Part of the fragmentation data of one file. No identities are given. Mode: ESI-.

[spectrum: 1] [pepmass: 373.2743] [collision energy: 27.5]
n|mass/charge|INTENSITY
1|59.0125|31
2|78.9578|24
3|115.9194|16
4|152.9949|25
5|174.9321|9
6|215.8096|7
7|279.2331|21
8|284.3444|6
9|299.2482|7
10|373.2744|1000

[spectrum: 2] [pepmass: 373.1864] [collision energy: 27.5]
n|mass/charge|INTENSITY
1|59.0125|1000
2|71.0125|125
3|73.0282|71
4|83.0126|36
5|85.0282|48
6|89.0231|48
7|96.9588|81
8|101.0232|93
9|113.0232|49
10|373.1869|309

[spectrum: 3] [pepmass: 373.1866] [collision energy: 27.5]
n|mass/charge|INTENSITY
1|59.0125|1000
2|71.0125|99
3|73.0281|55
4|83.0128|22
5|85.0281|41
6|89.0231|47
7|96.9588|71
8|101.0232|87
9|113.0234|44
10|373.1865|162

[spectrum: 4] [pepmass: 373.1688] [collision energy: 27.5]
n|mass/charge|INTENSITY
1|59.0125|42
2|87.0074|20
3|96.9588|62
4|120.9953|1000
5|213.1488|55
6|373.1684|262

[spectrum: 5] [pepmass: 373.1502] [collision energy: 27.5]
n|mass/charge|INTENSITY
1|59.0125|1000
2|71.0125|243
3|73.0282|121
4|85.0283|86
5|89.0230|136
6|96.9589|474
7|98.9548|68
8|101.0233|161
9|113.0232|112
10|119.0336|69

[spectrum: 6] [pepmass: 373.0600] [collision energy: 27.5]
n|mass/charge|INTENSITY
1|59.0125|44
2|79.9561|31
3|96.9589|1000
4|98.9545|27
5|103.0025|161
6|373.0596|514

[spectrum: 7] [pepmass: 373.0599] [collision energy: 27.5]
n|mass/charge|INTENSITY
1|79.9561|27
2|96.9589|1000
3|98.9547|30
4|373.0600|98

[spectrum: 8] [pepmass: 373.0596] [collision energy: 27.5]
n|mass/charge|INTENSITY
1|59.0125|39
2|71.0125|25
3|79.9561|31
4|85.0282|24
5|96.9589|1000
6|98.9547|40
7|113.0234|34
8|373.0595|134

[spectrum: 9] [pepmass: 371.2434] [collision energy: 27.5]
n|mass/charge|INTENSITY
1|59.0125|1000
2|181.1228|39
3|183.1384|63
4|211.1333|468
5|212.1367|26
6|293.2123|35
7|311.2224|287
8|312.2260|27
9|329.2320|51
10|371.2436|604

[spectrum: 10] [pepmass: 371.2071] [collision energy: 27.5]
n|mass/charge|INTENSITY
1|59.0125|652
2|71.0125|1000
3|73.0281|306
4|85.0282|434
5|89.0231|266
6|96.9588|851
7|101.0232|844
8|113.0233|436
9|161.0446|519
10|371.2073|428

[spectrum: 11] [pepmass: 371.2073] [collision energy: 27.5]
n|mass/charge|INTENSITY
1|59.0125|674
2|71.0125|1000
3|73.0282|330
4|83.0126|153
5|85.0282|481
6|89.0231|288
7|101.0232|850
8|113.0233|435
9|161.0446|484
10|371.2071|427

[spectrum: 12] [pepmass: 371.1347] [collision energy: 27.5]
n|mass/charge|INTENSITY
1|59.0125|1000
2|71.0126|83
3|73.0283|38
4|85.0283|21
5|89.0234|22
6|96.9589|119
7|101.0232|50
8|113.0234|34

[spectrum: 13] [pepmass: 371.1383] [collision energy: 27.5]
n|mass/charge|INTENSITY
1|59.0125|174
2|132.9807|73
3|174.9916|286
4|213.1492|54
5|297.1021|120
6|299.1174|269
7|311.1175|1000
8|312.1210|88
9|343.1071|63
10|355.1086|44

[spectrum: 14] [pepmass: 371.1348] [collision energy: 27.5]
n|mass/charge|INTENSITY
1|59.0125|100
2|71.0125|31
3|79.9561|52
4|95.9512|70
5|96.9589|1000
6|101.0234|20
7|120.9955|422
8|135.0440|30

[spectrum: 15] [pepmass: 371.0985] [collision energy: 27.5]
n|mass/charge|INTENSITY
1|59.0125|25
2|81.0333|52
3|83.0125|29
4|96.9589|75
5|123.0441|329
6|125.0234|62
7|167.0341|1000
8|168.0376|41

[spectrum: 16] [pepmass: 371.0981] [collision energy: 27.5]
n|mass/charge|INTENSITY
1|59.0124|81
2|71.0124|71
3|79.9560|600
4|85.0281|86
5|96.9588|997
6|121.0284|346
7|123.0440|287
8|167.0340|1000
9|249.0614|224
10|371.0980|135

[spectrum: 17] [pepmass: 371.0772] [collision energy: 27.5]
n|mass/charge|INTENSITY
1|96.9588|108
2|109.0284|145
3|146.0363|145
4|147.0442|108
5|159.0442|168
6|175.0394|121
7|267.0659|77
8|268.0739|688
9|283.0974|1000
10|284.1009|90

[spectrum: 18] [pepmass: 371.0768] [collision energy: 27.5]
n|mass/charge|INTENSITY
1|59.0124|36
2|121.0284|1000
3|122.0317|34
4|179.0341|110
5|371.0770|101

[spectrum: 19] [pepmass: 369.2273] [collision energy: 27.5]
n|mass/charge|INTENSITY
1|59.0125|1000
2|166.9092|59
3|183.1381|70
4|197.1178|62
5|210.8996|62
6|211.1335|371
7|287.2228|500
8|307.1898|76
9|309.2069|343
10|369.2274|409

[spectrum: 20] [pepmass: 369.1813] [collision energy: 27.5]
n|mass/charge|INTENSITY
1|59.0125|129
2|127.1117|49
3|166.9089|68
4|171.1021|73
5|183.1383|55
6|201.1127|398
7|223.0952|52
8|311.2226|523
9|333.2051|100
10|369.1808|1000

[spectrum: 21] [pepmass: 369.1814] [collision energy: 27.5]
n|mass/charge|INTENSITY
1|59.0125|98
2|139.1118|92
3|166.9100|46
4|171.1017|260
5|193.0840|51
6|210.9001|48
7|229.0490|115
8|293.2110|73
9|311.2228|314
10|369.1811|1000

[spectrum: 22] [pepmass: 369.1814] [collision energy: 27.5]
n|mass/charge|INTENSITY
1|59.0125|98
2|139.1118|92
3|166.9100|46
4|171.1017|260
5|193.0840|51
6|210.9001|48
7|229.0490|115
8|293.2110|73
9|311.2228|314
10|369.1811|1000

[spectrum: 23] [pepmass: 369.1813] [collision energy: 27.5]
n|mass/charge|INTENSITY
1|59.0124|67
2|97.0645|110
3|143.0703|182
4|166.9100|38
5|173.0812|110
6|197.1181|40
7|275.2029|43
8|293.2121|176
9|311.2228|262
10|369.1809|1000

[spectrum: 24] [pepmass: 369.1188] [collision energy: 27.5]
n|mass/charge|INTENSITY
1|59.0125|356
2|71.0125|214
3|79.9560|106
4|89.0231|178
5|96.9588|1000
6|101.0231|93
7|113.0233|80
8|119.0338|76
9|145.0649|536
10|189.0549|752

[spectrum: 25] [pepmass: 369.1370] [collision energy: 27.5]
n|mass/charge|INTENSITY
1|73.9819|69
2|83.0489|247
3|87.0075|323
4|151.0392|74
5|159.0440|127
6|173.0596|76
7|235.1157|653
8|253.1264|242
9|281.1215|761
10|369.1360|1000

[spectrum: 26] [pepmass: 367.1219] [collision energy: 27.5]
n|mass/charge|INTENSITY
1|120.9954|1000
2|278.0582|21
3|321.0764|34
4|336.1003|25
5|337.0720|20

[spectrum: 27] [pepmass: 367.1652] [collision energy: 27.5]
n|mass/charge|INTENSITY
1|59.0125|183
2|137.0962|100
3|171.1019|284
4|185.1170|74
5|192.9576|79
6|208.9306|73
7|229.0483|108
8|291.1964|84
9|309.2073|217
10|367.1653|1000

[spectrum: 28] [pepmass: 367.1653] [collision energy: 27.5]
n|mass/charge|INTENSITY
1|59.0125|210
2|137.0961|136
3|171.1017|300
4|185.1180|61
5|192.9575|122
6|208.9308|68
7|229.0479|98
8|291.1968|114
9|309.2070|225
10|367.1654|1000

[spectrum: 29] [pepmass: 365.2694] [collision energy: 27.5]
n|mass/charge|INTENSITY
1|59.0125|112
2|165.1274|31
3|181.1233|18
4|199.1333|304
5|200.1363|16
6|201.0251|11
7|283.2644|11
8|347.2581|49
9|363.2577|9
10|365.2694|1000

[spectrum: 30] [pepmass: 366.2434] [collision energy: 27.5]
n|mass/charge|INTENSITY
1|59.0125|40
2|120.0440|14
3|132.0445|23
4|146.0602|45
5|148.0758|506
6|149.0792|22
7|171.1016|54
8|309.1746|11
9|366.2434|1000

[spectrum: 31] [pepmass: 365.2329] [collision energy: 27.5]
n|mass/charge|INTENSITY
1|59.0124|283
2|71.0489|214
3|97.0646|58
4|201.0249|82
5|219.1382|44
6|235.1701|36
7|291.1963|1000
8|292.2004|91
9|299.1647|25
10|329.1744|23

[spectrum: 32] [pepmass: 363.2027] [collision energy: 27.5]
n|mass/charge|INTENSITY
1|59.0125|1000
2|71.0125|51
3|79.9562|40
4|96.9589|551
5|101.0232|41
6|321.1933|26

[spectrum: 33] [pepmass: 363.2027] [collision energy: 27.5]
n|mass/charge|INTENSITY
1|59.0125|1000
2|71.0125|51
3|79.9562|40
4|96.9589|551
5|101.0232|41
6|321.1933|26

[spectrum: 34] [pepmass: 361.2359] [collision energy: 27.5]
n|mass/charge|INTENSITY
1|59.0125|179
2|279.2328|1000
3|280.2365|112
4|361.2362|179

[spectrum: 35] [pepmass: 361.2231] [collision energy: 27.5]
n|mass/charge|INTENSITY
1|73.0283|90
2|157.0863|176
3|171.1019|1000
4|201.1126|537
5|211.1336|200
6|213.1132|221
7|229.1445|178
8|231.1235|215
9|343.2128|147
10|361.2224|144

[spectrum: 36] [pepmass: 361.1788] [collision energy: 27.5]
n|mass/charge|INTENSITY
1|59.0126|1000
2|96.9592|438
3|103.9193|252
4|171.1015|239
5|174.9918|281
6|202.9281|318
7|202.9867|381
8|217.0024|424
9|221.1552|259
10|325.2025|824

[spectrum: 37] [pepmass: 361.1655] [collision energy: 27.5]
n|mass/charge|INTENSITY
1|59.0125|118
2|109.0282|109
3|121.0283|385
4|122.0363|254
5|147.0442|149
6|165.0548|423
7|179.0705|153
8|315.1234|67
9|346.1421|117
10|361.1619|1000

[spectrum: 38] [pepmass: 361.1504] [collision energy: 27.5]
n|mass/charge|INTENSITY
1|59.0125|97
2|73.0280|35
3|87.0075|45
4|96.9589|285
5|137.0962|99
6|155.1069|1000
7|156.1101|43
8|199.0970|968
9|200.1001|51
10|241.1083|62

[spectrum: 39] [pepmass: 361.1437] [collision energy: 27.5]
n|mass/charge|INTENSITY
1|74.0234|209
2|99.0552|194
3|127.0503|163
4|133.0683|208
5|140.0707|231
6|155.0816|397
7|165.0660|286
8|183.0767|652
9|227.0669|1000
10|361.1436|162

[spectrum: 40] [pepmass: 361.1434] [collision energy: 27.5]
n|mass/charge|INTENSITY
1|74.0234|196
2|99.0552|196
3|112.0393|156
4|133.0681|180
5|140.0705|228
6|155.0815|398
7|165.0660|321
8|183.0767|677
9|227.0668|1000
10|361.1442|193

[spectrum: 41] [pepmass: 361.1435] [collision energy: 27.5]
n|mass/charge|INTENSITY
1|59.0125|309
2|74.0233|212
3|99.0551|194
4|133.0679|173
5|140.0707|200
6|155.0817|372
7|165.0659|224
8|183.0768|581
9|227.0667|1000
10|361.1454|165

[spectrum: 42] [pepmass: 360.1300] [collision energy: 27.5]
n|mass/charge|INTENSITY
1|59.0125|95
2|96.9589|54
3|123.0314|61
4|138.0550|1000
5|139.0583|36

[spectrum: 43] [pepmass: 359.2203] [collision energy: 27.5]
n|mass/charge|INTENSITY
1|59.0125|258
2|277.2171|1000
3|278.2204|94
4|359.2205|162

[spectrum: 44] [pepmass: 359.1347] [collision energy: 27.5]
n|mass/charge|INTENSITY
1|59.0125|221
2|71.0125|107
3|89.0232|75
4|96.9588|149
5|113.0232|55
6|135.0805|56
7|149.0236|68
8|153.0911|1000
9|197.0812|935
10|198.0845|47

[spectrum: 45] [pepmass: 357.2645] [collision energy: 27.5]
n|mass/charge|INTENSITY
1|96.9588|37
2|99.0803|72
3|139.1116|21
4|199.1332|72
5|211.1696|65
6|221.1538|35
7|239.1648|339
8|240.1678|22
9|257.1754|154
10|357.2644|1000

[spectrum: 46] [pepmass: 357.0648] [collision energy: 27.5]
n|mass/charge|INTENSITY
1|96.9589|1000
2|98.9546|20
3|103.0025|134
4|173.0962|35
5|197.0965|65
6|259.0975|24
7|277.1080|70
8|357.0648|254

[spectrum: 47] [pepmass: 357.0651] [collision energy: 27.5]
n|mass/charge|INTENSITY
1|59.0125|43
2|79.9562|32
3|96.9589|1000
4|98.9546|38
5|103.0025|249
6|173.0964|54
7|197.0964|134
8|259.0981|42
9|277.1079|138
10|357.0654|117

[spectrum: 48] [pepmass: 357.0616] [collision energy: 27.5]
n|mass/charge|INTENSITY
1|96.9588|23
2|121.0284|1000
3|122.0317|31
4|181.0652|65
5|225.0551|64
6|313.0716|73
7|357.0616|308

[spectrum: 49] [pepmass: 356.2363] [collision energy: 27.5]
n|mass/charge|INTENSITY
1|59.0125|169
2|79.9562|99
3|96.9589|1000
4|98.9551|149
5|121.0284|182
6|141.9452|95
7|162.0652|95
8|192.9580|132
9|301.9082|129

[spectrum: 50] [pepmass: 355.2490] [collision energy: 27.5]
n|mass/charge|INTENSITY
1|85.0283|58
2|96.9589|69
3|97.0648|55
4|199.1334|82
5|211.1698|53
6|239.1650|261
7|249.1492|65
8|257.1757|152
9|319.2281|35
10|355.2489|1000

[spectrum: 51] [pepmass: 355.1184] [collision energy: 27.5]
n|mass/charge|INTENSITY
1|96.9588|545
2|175.0392|1000
3|176.0469|479
4|190.0625|297
5|204.0420|185
6|208.0373|180
7|219.0655|434
8|222.0526|303
9|311.0925|179
10|355.1184|978

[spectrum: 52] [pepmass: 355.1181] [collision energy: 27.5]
n|mass/charge|INTENSITY
1|96.9589|59
2|119.0491|167
3|121.0284|54
4|131.0854|63
5|135.0441|139
6|145.0648|58
7|147.0440|134
8|173.0963|61
9|311.1286|203
10|355.1183|1000

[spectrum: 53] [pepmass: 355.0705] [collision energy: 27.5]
n|mass/charge|INTENSITY
1|59.0125|41
2|79.9561|123
3|96.9589|1000
4|123.0439|20
5|141.9569|35
6|152.9855|118
7|173.0962|42
8|177.0916|24
9|213.0918|35

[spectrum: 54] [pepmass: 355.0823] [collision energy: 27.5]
n|mass/charge|INTENSITY
1|59.0125|32
2|96.9590|87
3|119.0492|202
4|121.0284|1000
5|122.0320|34
6|163.0394|95
7|181.0654|48
8|311.0924|975
9|312.0957|99
10|355.0830|430

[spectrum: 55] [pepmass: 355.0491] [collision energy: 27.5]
n|mass/charge|INTENSITY
1|79.9560|41
2|80.9640|52
3|96.9588|659
4|173.0963|718
5|189.0913|58
6|201.0913|160
7|229.0867|37
8|245.0815|134
9|247.0972|227
10|355.0491|1000

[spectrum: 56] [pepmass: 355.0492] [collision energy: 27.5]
n|mass/charge|INTENSITY
1|79.9562|35
2|80.9640|45
3|96.9589|788
4|103.0023|37
5|173.0964|585
6|189.0911|36
7|201.0914|123
8|245.0816|112
9|247.0974|186
10|355.0493|1000

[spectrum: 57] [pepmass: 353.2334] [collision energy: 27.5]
n|mass/charge|INTENSITY
1|59.0125|59
2|139.0754|199
3|157.0863|84
4|183.0115|81
5|183.1384|166
6|191.0555|31
7|195.1384|143
8|213.1490|1000
9|214.1523|50
10|353.2336|57

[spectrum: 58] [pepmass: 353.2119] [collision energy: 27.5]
n|mass/charge|INTENSITY
1|96.9589|23
2|163.1118|940
3|164.1152|50
4|177.0911|711
5|178.0945|40
6|353.2117|1000

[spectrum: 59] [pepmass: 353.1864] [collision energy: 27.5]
n|mass/charge|INTENSITY
1|59.0125|58
2|156.9743|12
3|171.1018|160
4|191.0559|19
5|277.2169|164
6|278.2191|14
7|295.2274|238
8|296.2332|29
9|317.2093|16
10|353.1862|1000

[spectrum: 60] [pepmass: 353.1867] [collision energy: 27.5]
n|mass/charge|INTENSITY
1|59.0125|118
2|127.1121|29
3|191.0559|34
4|195.1385|114
5|271.2279|659
6|272.2316|54
7|277.2174|87
8|295.2278|522
9|296.2327|44
10|353.1868|1000

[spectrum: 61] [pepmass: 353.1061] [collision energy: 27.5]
n|mass/charge|INTENSITY
1|90.9847|1000
2|111.0440|71
3|173.1325|53
4|217.1229|279
5|218.1260|24
6|261.1130|330
7|262.1174|29
8|353.1051|67

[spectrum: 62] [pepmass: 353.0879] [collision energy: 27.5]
n|mass/charge|INTENSITY
1|59.0124|30
2|85.0281|54
3|87.0071|30
4|93.0332|37
5|96.9590|119
6|135.0446|23
7|191.0554|1000
8|192.0603|25
9|224.8213|21

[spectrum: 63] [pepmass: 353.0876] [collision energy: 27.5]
n|mass/charge|INTENSITY
1|59.0125|34
2|85.0281|68
3|93.0335|40
4|96.9589|23
5|135.0441|28
6|173.0442|26
7|179.0338|26
8|191.0553|1000
9|192.0587|39

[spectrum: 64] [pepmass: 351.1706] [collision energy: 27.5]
n|mass/charge|INTENSITY
1|59.0124|108
2|74.9606|19
3|96.9589|64
4|121.1009|78
5|171.1018|197
6|192.9577|48
7|229.0479|26
8|275.2018|240
9|293.2122|134
10|351.1706|1000

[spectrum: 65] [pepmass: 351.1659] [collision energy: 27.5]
n|mass/charge|INTENSITY
1|59.0125|1000

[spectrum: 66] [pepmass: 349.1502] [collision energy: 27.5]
n|mass/charge|INTENSITY
1|59.0125|1000
2|71.0125|111
3|73.0282|40
4|85.0283|25
5|89.0231|60
6|96.9588|76
7|101.0232|91
8|113.0233|37
9|119.0338|30
10|349.1523|67

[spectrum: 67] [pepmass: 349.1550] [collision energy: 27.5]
n|mass/charge|INTENSITY
1|69.9322|65
2|96.9588|46
3|165.0907|48
4|165.1275|261
5|247.2060|133
6|273.1854|74
7|291.1967|711
8|292.2012|64
9|313.1786|51
10|349.1548|1000

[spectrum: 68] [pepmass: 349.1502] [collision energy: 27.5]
n|mass/charge|INTENSITY
1|59.0125|1000

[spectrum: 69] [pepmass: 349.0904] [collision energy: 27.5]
n|mass/charge|INTENSITY
1|59.0125|312
2|71.0125|338
3|89.0231|329
4|96.9591|85
5|101.0232|268
6|119.0339|131
7|144.0445|249
8|179.0552|222
9|313.1139|1000
10|349.0906|422

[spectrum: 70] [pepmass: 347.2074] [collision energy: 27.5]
n|mass/charge|INTENSITY
1|59.0125|1000
2|83.0490|22
3|96.9590|108
4|213.1492|33
5|273.1871|26

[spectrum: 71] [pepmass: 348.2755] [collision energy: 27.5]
n|mass/charge|INTENSITY
1|59.0125|1000
2|96.9590|129
3|217.0030|26

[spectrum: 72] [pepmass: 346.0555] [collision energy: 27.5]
n|mass/charge|INTENSITY
1|78.9577|1000
2|96.9684|236
3|134.0461|131
4|150.9793|25
5|211.0006|59
6|346.0556|462

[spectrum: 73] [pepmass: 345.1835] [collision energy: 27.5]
n|mass/charge|INTENSITY
1|59.0125|1000
2|70.0248|474
3|96.9589|500
4|123.0438|703
5|186.8552|563
6|186.9555|276
7|248.9599|338
8|290.9704|766
9|291.1956|421
10|309.2076|722

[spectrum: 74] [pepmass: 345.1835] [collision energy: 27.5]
n|mass/charge|INTENSITY
1|59.0125|1000
2|69.8863|563
3|96.9587|313
4|123.0439|498
5|186.8558|715
6|186.9552|366
7|248.9605|326
8|290.9713|607
9|291.1967|338
10|309.2061|828

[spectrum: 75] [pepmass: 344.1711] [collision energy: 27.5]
n|mass/charge|INTENSITY
1|59.0125|128
2|72.0441|36
3|74.0234|1000
4|116.0341|434
5|225.1484|23
6|227.1281|52
7|266.1399|22
8|284.1501|71
9|326.1608|65
10|344.1710|615

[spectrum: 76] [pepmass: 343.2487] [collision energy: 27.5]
n|mass/charge|INTENSITY
1|59.0125|98
2|125.0962|67
3|127.1117|83
4|139.1119|65
5|171.1018|256
6|184.8858|28
7|201.1124|451
8|275.2012|33
9|311.2223|51
10|343.2487|1000

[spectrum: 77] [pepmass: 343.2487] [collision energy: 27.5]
n|mass/charge|INTENSITY
1|59.0124|30
2|99.0803|52
3|121.1011|48
4|171.1018|340
5|172.1047|17
6|193.1226|81
7|225.1491|124
8|243.1593|39
9|293.2125|21
10|343.2486|1000

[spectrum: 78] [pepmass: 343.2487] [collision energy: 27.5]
n|mass/charge|INTENSITY
1|99.0804|55
2|121.1014|50
3|125.0962|20
4|171.1017|352
5|193.1227|104
6|211.1347|27
7|225.1490|131
8|243.1591|45
9|293.2114|27
10|343.2486|1000

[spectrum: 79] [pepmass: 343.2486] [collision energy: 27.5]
n|mass/charge|INTENSITY
1|59.0124|14
2|121.1011|96
3|127.1115|28
4|137.0962|16
5|139.1118|18
6|171.1017|678
7|172.1051|25
8|343.2486|1000

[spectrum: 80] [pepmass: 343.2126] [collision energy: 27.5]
n|mass/charge|INTENSITY
1|83.0490|47
2|84.0204|60
3|95.0490|82
4|96.9588|54
5|171.1018|97
6|201.1126|107
7|211.1333|136
8|229.1440|298
9|240.0425|58
10|343.2124|1000

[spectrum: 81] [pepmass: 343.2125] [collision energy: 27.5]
n|mass/charge|INTENSITY
1|87.0440|83
2|95.0490|64
3|98.9550|58
4|171.1019|159
5|209.1176|62
6|211.1333|237
7|229.1441|239
8|237.1493|394
9|325.2019|213
10|343.2124|1000

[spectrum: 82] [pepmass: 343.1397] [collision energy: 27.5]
n|mass/charge|INTENSITY
1|59.0125|1000
2|71.0126|88
3|71.0674|20
4|89.0232|81
5|96.9589|22
6|101.0231|28
7|113.0235|28
8|119.0339|23

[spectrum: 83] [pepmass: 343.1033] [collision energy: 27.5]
n|mass/charge|INTENSITY
1|59.0125|91
2|96.9589|67
3|121.0284|139
4|124.0157|30
5|137.0230|60
6|138.0313|98
7|139.0390|1000
8|140.0425|33
9|309.1451|35
10|343.1016|33

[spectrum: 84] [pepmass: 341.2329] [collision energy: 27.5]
n|mass/charge|INTENSITY
1|59.0125|109
2|71.0125|79
3|84.0203|148
4|89.0230|80
5|97.0282|95
6|171.1016|528
7|193.1225|77
8|225.1489|84
9|291.1965|57
10|341.2328|1000

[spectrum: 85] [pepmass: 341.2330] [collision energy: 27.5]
n|mass/charge|INTENSITY
1|59.0125|35
2|69.0332|22
3|84.0204|81
4|97.0647|96
5|171.1017|238
6|193.1225|140
7|211.1338|40
8|225.1490|199
9|243.1592|75
10|341.2328|1000

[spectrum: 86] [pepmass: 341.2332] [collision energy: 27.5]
n|mass/charge|INTENSITY
1|59.0125|160
2|71.0125|101
3|84.0204|213
4|89.0231|129
5|97.0283|72
6|99.0439|51
7|101.0232|53
8|171.1017|635
9|179.0551|57
10|341.2328|1000

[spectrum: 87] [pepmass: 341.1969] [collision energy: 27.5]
n|mass/charge|INTENSITY
1|59.0125|326
2|71.0489|324
3|81.0333|341
4|89.0230|250
5|96.9588|587
6|99.0439|329
7|171.1016|360
8|235.1334|409
9|253.1443|1000
10|287.1647|235

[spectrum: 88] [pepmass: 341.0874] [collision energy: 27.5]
n|mass/charge|INTENSITY
1|59.0098|50
2|59.0125|318
3|71.0127|288
4|89.0230|307
5|101.0230|168
6|113.0232|121
7|119.0335|92
8|135.0440|830
9|179.0341|1000
10|179.0547|115

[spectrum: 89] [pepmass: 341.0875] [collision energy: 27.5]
n|mass/charge|INTENSITY
1|59.0125|25
2|89.0230|21
3|96.9588|22
4|98.9548|40
5|134.0361|28
6|135.0441|951
7|136.0475|32
8|179.0341|1000
9|180.0377|39
10|341.0871|110

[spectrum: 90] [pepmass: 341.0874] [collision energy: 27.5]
n|mass/charge|INTENSITY
1|59.0125|159
2|71.0125|133
3|89.0232|134
4|96.9588|89
5|98.9547|125
6|119.0338|53
7|135.0441|919
8|137.0234|226
9|179.0342|1000
10|341.0869|62

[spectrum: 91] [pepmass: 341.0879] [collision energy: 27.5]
n|mass/charge|INTENSITY
1|59.0125|377
2|71.0125|282
3|73.0282|228
4|89.0233|92
5|93.0334|197
6|101.0232|164
7|135.0443|893
8|137.0235|435
9|179.0343|1000
10|341.0870|447

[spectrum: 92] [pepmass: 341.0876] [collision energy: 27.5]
n|mass/charge|INTENSITY
1|59.0126|47
2|71.0125|31
3|89.0232|39
4|96.9589|20
5|134.0362|33
6|135.0441|1000
7|136.0473|34
8|179.0341|788
9|180.0377|29
10|341.0867|22

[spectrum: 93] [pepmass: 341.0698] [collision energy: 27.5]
n|mass/charge|INTENSITY
1|79.9560|52
2|87.0075|131
3|96.9588|1000
4|173.0963|47
5|341.0694|44

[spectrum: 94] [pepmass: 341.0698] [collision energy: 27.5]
n|mass/charge|INTENSITY
1|59.0125|31
2|89.0231|21
3|96.9588|1000
4|135.0805|89
5|179.0706|20
6|341.0697|430

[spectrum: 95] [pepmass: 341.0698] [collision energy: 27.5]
n|mass/charge|INTENSITY
1|59.0125|72
2|71.0125|61
3|79.9560|57
4|87.0075|123
5|89.0232|70
6|96.9589|1000
7|98.9547|30
8|173.0961|50
9|179.0553|26
10|341.0696|74

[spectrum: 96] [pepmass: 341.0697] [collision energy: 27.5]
n|mass/charge|INTENSITY
1|59.0125|228
2|71.0125|152
3|87.0074|69
4|89.0231|146
5|96.9589|1000
6|98.9547|55
7|101.0232|92
8|113.0232|60
9|119.0338|57
10|179.0552|61

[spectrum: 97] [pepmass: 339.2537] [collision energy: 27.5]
n|mass/charge|INTENSITY
1|59.0125|1000
2|96.9588|84
3|279.2324|63
4|297.2433|384
5|298.2473|44
6|339.2539|106

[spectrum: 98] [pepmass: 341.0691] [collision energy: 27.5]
n|mass/charge|INTENSITY
1|59.0125|1000
2|71.0125|468
3|89.0231|498
4|96.9587|193
5|101.0232|220
6|119.0339|191
7|179.0553|190
8|181.1226|427
9|297.0792|717
10|341.0702|909

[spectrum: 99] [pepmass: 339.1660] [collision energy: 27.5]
n|mass/charge|INTENSITY
1|59.0125|1000
2|71.0125|26
3|85.0282|23
4|96.9588|257
5|98.9546|45
6|101.0232|33
7|161.0453|24
8|197.0959|45

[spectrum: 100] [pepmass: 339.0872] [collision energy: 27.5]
n|mass/charge|INTENSITY
1|59.0124|187
2|96.9589|1000
3|121.0284|495
4|147.0441|652
5|183.0117|217
6|193.1018|331
7|197.0964|219
8|251.1063|177
9|295.0973|596
10|339.0880|683

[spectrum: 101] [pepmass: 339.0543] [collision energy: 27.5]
n|mass/charge|INTENSITY
1|96.9589|1000
2|98.9547|22

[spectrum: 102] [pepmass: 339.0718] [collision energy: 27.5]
n|mass/charge|INTENSITY
1|105.0335|20
2|133.0284|51
3|177.0184|1000
4|178.0220|37

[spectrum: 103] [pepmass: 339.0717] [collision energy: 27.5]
n|mass/charge|INTENSITY
1|59.0125|23
2|96.9588|20
3|105.0334|29
4|133.0285|70
5|177.0184|1000
6|178.0224|44

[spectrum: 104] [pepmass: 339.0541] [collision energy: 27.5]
n|mass/charge|INTENSITY
1|79.9562|22
2|96.9589|1000

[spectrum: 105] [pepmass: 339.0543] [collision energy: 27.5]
n|mass/charge|INTENSITY
1|96.9589|1000
2|197.0964|20
3|339.0525|42

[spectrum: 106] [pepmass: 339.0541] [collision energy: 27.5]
n|mass/charge|INTENSITY
1|79.9561|26
2|96.9589|1000

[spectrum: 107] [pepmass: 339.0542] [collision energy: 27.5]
n|mass/charge|INTENSITY
1|79.9560|38
2|87.0075|216
3|96.9588|1000
4|98.9546|20
5|197.0962|29
6|339.0536|425

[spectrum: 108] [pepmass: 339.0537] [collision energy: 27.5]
n|mass/charge|INTENSITY
1|96.9588|1000

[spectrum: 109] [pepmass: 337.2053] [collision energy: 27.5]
n|mass/charge|INTENSITY
1|79.9560|101
2|95.9511|25
3|96.9589|950
4|122.9747|31
5|337.2054|1000

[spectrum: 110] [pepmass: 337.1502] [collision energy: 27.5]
n|mass/charge|INTENSITY
1|59.0125|1000
2|71.0125|99
3|80.9638|51
4|96.9588|846
5|101.0232|82
6|103.0025|77
7|113.0231|48
8|171.0806|95
9|198.0677|48
10|309.1338|66

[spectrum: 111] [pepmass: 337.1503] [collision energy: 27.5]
n|mass/charge|INTENSITY
1|59.0125|218
2|80.9639|57
3|93.0333|140
4|96.9588|1000
5|119.0490|54
6|163.0390|55
7|171.0807|90
8|173.0446|49
9|191.0553|661
10|257.0813|51

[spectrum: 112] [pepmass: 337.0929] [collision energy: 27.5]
n|mass/charge|INTENSITY
1|85.0282|80
2|87.0074|23
3|93.0333|55
4|96.9588|73
5|119.0490|21
6|127.0389|21
7|163.0391|20
8|173.0444|23
9|191.0553|1000
10|192.0584|30

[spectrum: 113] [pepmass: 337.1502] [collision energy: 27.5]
n|mass/charge|INTENSITY
1|59.0125|1000
2|96.9589|284
3|171.0809|24

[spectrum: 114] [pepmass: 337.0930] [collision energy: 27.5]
n|mass/charge|INTENSITY
1|59.0125|131
2|85.0283|64
3|87.0075|62
4|93.0334|251
5|96.9589|1000
6|119.0492|90
7|163.0391|90
8|171.0808|116
9|173.0448|71
10|191.0554|998

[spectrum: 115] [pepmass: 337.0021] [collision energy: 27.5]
n|mass/charge|INTENSITY
1|96.9588|96
2|213.0550|60
3|215.0344|38
4|257.0452|1000
5|258.0485|72
6|337.0022|118

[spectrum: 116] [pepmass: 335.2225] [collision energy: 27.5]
n|mass/charge|INTENSITY
1|335.2224|1000

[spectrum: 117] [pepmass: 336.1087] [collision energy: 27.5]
n|mass/charge|INTENSITY
1|59.0125|1000
2|71.0124|92
3|80.9639|54
4|85.0282|54
5|96.9588|796
6|101.0231|60
7|147.0442|162
8|161.0444|81
9|171.0808|88
10|198.0680|60

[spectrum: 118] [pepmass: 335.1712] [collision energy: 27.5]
n|mass/charge|INTENSITY
1|59.0125|177
2|71.0125|117
3|73.0282|31
4|83.0126|30
5|85.0281|54
6|101.0231|68
7|113.0231|28
8|173.1174|351
9|317.1606|29
10|335.1708|1000

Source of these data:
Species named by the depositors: Taraxacum mongolicum
Instrument: Q Exactive
Project: Reference metabolome of Taraxacum mongolicum, several tissues, redundant spectra removed
